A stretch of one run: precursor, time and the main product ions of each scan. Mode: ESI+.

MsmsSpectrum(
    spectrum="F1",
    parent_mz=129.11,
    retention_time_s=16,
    mass=np.array([69.077, 71.087, 85.994, 97.007, 101.141, 111.002]),
    int=np.array([64, 18, 4, 100, 91, 40])
)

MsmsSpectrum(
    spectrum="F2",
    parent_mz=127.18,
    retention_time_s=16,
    mass=np.array([56.921, 66.890, 69.048, 71.020, 81.093, 83.037, 85.043, 94.947, 96.986, 99.009, 108.996, 120.071]),
    int=np.array([8, 4, 7, 6, 9, 16, 44, 40, 5, 47, 100, 2])
)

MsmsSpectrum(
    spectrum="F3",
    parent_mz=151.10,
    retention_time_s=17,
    mass=np.array([69.049, 79.107, 88.982, 95.037, 107.102, 109.086, 111.031, 119.064, 123.156, 133.041, 134.040, 136.079, 144.930]),
    int=np.array([4, 3, 4, 18, 16, 59, 3, 19, 100, 58, 6, 11, 2])
)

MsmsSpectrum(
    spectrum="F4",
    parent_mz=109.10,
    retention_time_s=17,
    mass=np.array([66.993, 77.078, 78.979, 81.058]),
    int=np.array([65, 4, 10, 100])
)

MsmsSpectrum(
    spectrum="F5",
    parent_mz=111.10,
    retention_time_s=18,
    mass=np.array([67.057, 68.094, 69.079, 80.959, 83.082, 93.045, 101.971]),
    int=np.array([6, 4, 17, 9, 100, 28, 12])
)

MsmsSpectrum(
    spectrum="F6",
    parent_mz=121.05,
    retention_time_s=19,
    mass=np.array([79.039, 89.120, 91.063, 93.073, 103.032, 105.076]),
    int=np.array([15, 4, 4, 100, 5, 19])
)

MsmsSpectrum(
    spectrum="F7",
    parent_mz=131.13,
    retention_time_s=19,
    mass=np.array([57.072, 70.975, 72.082, 84.959, 86.927, 90.921, 95.103, 99.012, 112.986, 114.091, 115.117, 116.037, 123.959]),
    int=np.array([17, 46, 2, 3, 4, 4, 4, 69, 39, 100, 6, 13, 3])
)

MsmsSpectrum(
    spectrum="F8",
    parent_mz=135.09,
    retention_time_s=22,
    mass=np.array([79.038, 93.083, 103.135, 105.001, 107.075, 117.085, 119.015]),
    int=np.array([11, 29, 2, 2, 100, 9, 10])
)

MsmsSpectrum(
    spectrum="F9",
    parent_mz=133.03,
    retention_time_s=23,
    mass=np.array([89.091, 90.875, 96.961, 101.105, 105.093, 115.105]),
    int=np.array([5, 23, 3, 25, 100, 10])
)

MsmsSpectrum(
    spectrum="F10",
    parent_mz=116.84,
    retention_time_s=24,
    mass=np.array([57.058, 59.034, 60.065, 70.017, 72.050, 75.037, 84.107, 85.007, 86.996, 97.908, 99.070]),
    int=np.array([16, 47, 4, 31, 11, 7, 45, 100, 11, 7, 32])
)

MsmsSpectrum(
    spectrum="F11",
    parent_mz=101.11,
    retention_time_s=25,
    mass=np.array([55.083, 58.912, 68.991, 73.080, 83.045]),
    int=np.array([14, 100, 39, 21, 60])
)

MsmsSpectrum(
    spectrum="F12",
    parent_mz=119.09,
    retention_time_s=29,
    mass=np.array([70.958, 73.044, 74.933, 79.009, 80.909, 83.044, 86.943, 88.983, 91.055, 101.088, 103.021, 103.886, 104.969]),
    int=np.array([3, 5, 3, 4, 3, 4, 47, 3, 100, 40, 5, 4, 2])
)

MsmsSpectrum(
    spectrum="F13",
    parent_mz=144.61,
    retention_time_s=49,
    mass=np.array([85.050, 88.029, 98.097, 101.993, 102.917, 105.035, 112.056, 113.118, 115.085, 116.097, 117.121, 127.121, 129.121, 130.112]),
    int=np.array([16, 16, 4, 14, 6, 15, 28, 32, 6, 25, 100, 22, 5, 17])
)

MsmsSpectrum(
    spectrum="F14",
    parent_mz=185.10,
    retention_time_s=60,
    mass=np.array([84.986, 97.131, 107.138, 123.023, 125.092, 129.069, 135.090, 142.981, 149.187, 153.051, 155.103, 157.064, 167.138, 170.200]),
    int=np.array([3, 4, 4, 3, 35, 10, 6, 20, 7, 100, 3, 53, 56, 18])
)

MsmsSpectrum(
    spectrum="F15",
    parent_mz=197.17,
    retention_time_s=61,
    mass=np.array([107.135, 109.087, 135.165, 137.118, 139.035, 141.118, 153.147, 154.095, 155.197, 161.192, 165.157, 169.179, 179.153, 182.140]),
    int=np.array([6, 5, 21, 33, 26, 11, 8, 5, 12, 8, 77, 40, 100, 17])
)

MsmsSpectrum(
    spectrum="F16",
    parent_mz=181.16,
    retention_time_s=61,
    mass=np.array([93.059, 107.025, 110.998, 121.093, 123.026, 125.047, 137.145, 139.117, 145.175, 149.036, 153.084, 163.069, 164.072, 166.031]),
    int=np.array([7, 7, 6, 34, 11, 9, 7, 30, 7, 65, 35, 100, 11, 14])
)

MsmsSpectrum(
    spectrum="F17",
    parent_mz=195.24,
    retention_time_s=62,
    mass=np.array([121.076, 133.073, 135.064, 136.906, 139.135, 149.149, 151.095, 152.155, 153.129, 163.084, 165.024, 167.125, 177.090, 180.041]),
    int=np.array([10, 10, 52, 8, 10, 12, 11, 13, 31, 58, 7, 39, 100, 10])
)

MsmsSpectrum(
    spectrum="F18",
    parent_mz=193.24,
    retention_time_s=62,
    mass=np.array([109.150, 119.051, 121.106, 123.142, 133.097, 137.049, 149.026, 151.102, 161.076, 163.176, 164.981, 175.036, 176.135, 178.132]),
    int=np.array([7, 12, 6, 7, 52, 20, 33, 25, 65, 6, 50, 100, 15, 18])
)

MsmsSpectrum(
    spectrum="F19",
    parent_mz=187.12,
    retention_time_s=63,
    mass=np.array([103.099, 117.084, 127.033, 131.116, 137.010, 141.027, 143.120, 145.116, 155.135, 157.128, 159.100, 169.044, 170.114, 172.130]),
    int=np.array([5, 7, 16, 13, 8, 11, 8, 51, 67, 8, 100, 43, 9, 32])
)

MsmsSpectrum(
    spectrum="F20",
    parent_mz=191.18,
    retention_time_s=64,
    mass=np.array([111.005, 121.069, 131.104, 133.115, 135.172, 145.112, 146.988, 148.141, 149.040, 159.160, 161.084, 163.124, 173.038, 173.991]),
    int=np.array([7, 6, 21, 5, 9, 14, 56, 3, 19, 21, 6, 57, 100, 7])
)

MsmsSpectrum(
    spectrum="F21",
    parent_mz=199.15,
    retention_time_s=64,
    mass=np.array([125.072, 129.002, 138.976, 143.080, 156.163, 157.101, 158.174, 167.078, 169.167, 171.193, 172.134, 181.177, 182.222, 184.137]),
    int=np.array([6, 7, 9, 10, 6, 34, 5, 28, 8, 100, 8, 45, 9, 23])
)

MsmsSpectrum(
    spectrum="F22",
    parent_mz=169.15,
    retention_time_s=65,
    mass=np.array([81.038, 94.962, 109.107, 111.112, 123.132, 125.045, 127.072, 133.139, 137.007, 139.008, 141.098, 142.033, 151.120, 154.124]),
    int=np.array([7, 9, 85, 16, 21, 11, 33, 6, 94, 15, 100, 12, 67, 35])
)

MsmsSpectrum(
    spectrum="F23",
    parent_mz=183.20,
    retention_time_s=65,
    mass=np.array([95.063, 109.147, 123.059, 125.100, 127.150, 137.151, 141.139, 147.160, 151.104, 153.110, 155.116, 165.134, 166.189, 168.187]),
    int=np.array([7, 13, 49, 12, 10, 16, 10, 6, 100, 5, 49, 57, 8, 13])
)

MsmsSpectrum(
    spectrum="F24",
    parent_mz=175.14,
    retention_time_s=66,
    mass=np.array([91.092, 105.097, 119.093, 129.114, 131.167, 133.150, 143.096, 147.166, 148.090, 157.145, 160.179, 167.802]),
    int=np.array([2, 9, 22, 2, 8, 42, 5, 100, 2, 45, 10, 6])
)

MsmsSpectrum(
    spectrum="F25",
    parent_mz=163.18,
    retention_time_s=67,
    mass=np.array([80.991, 93.006, 105.098, 107.106, 109.139, 116.987, 119.062, 121.075, 122.114, 131.057, 133.054, 135.071, 145.155, 148.194]),
    int=np.array([2, 13, 20, 30, 3, 9, 5, 40, 5, 13, 25, 100, 46, 7])
)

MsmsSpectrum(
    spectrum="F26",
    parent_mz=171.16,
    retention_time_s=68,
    mass=np.array([85.024, 115.123, 127.089, 127.995, 129.012, 139.090, 141.854, 143.134, 153.043, 153.995, 155.127, 156.170, 156.983, 161.860]),
    int=np.array([4, 5, 10, 5, 14, 75, 11, 100, 22, 4, 7, 50, 6, 11])
)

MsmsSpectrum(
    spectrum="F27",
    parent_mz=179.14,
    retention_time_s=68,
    mass=np.array([95.132, 107.048, 119.101, 121.068, 123.114, 126.145, 133.114, 135.155, 137.129, 147.106, 151.139, 161.100, 162.175, 164.144]),
    int=np.array([13, 12, 46, 11, 24, 9, 22, 21, 71, 53, 100, 93, 13, 8])
)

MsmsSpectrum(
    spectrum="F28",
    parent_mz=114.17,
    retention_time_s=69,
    mass=np.array([58.040, 68.063, 71.044, 73.011, 79.067, 81.910, 85.045, 96.093, 97.038]),
    int=np.array([2, 2, 2, 3, 54, 18, 7, 100, 18])
)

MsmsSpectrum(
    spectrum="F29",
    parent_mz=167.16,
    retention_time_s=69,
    mass=np.array([78.923, 93.027, 96.968, 107.056, 109.148, 111.138, 121.073, 123.147, 125.123, 135.132, 137.143, 139.150, 149.129, 151.056]),
    int=np.array([5, 4, 6, 41, 8, 16, 29, 20, 39, 49, 14, 100, 67, 10])
)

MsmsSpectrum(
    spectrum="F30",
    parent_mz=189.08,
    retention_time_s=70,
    mass=np.array([101.030, 114.066, 119.002, 129.156, 131.085, 132.166, 133.174, 145.079, 147.121, 157.129, 161.086, 171.055, 172.070, 174.074]),
    int=np.array([11, 13, 13, 10, 6, 7, 12, 12, 32, 28, 100, 50, 7, 19])
)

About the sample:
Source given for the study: uncultured eukaryote
Mass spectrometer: LTQ XL
Preparation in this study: Seawater dissolved organic matter extracted on PPL resin, eluted with methanol; LTQ XL mass spectrometry.
Material: marine dissolved organic matter from seawater
Extract: PPL resin solid-phase extraction, methanol eluate
Setting: pier seawater
Method: LTQ XL
Data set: SIO Pierwater Marine DOM extract by PPL Resin
Tags: Marine DOM
Accession: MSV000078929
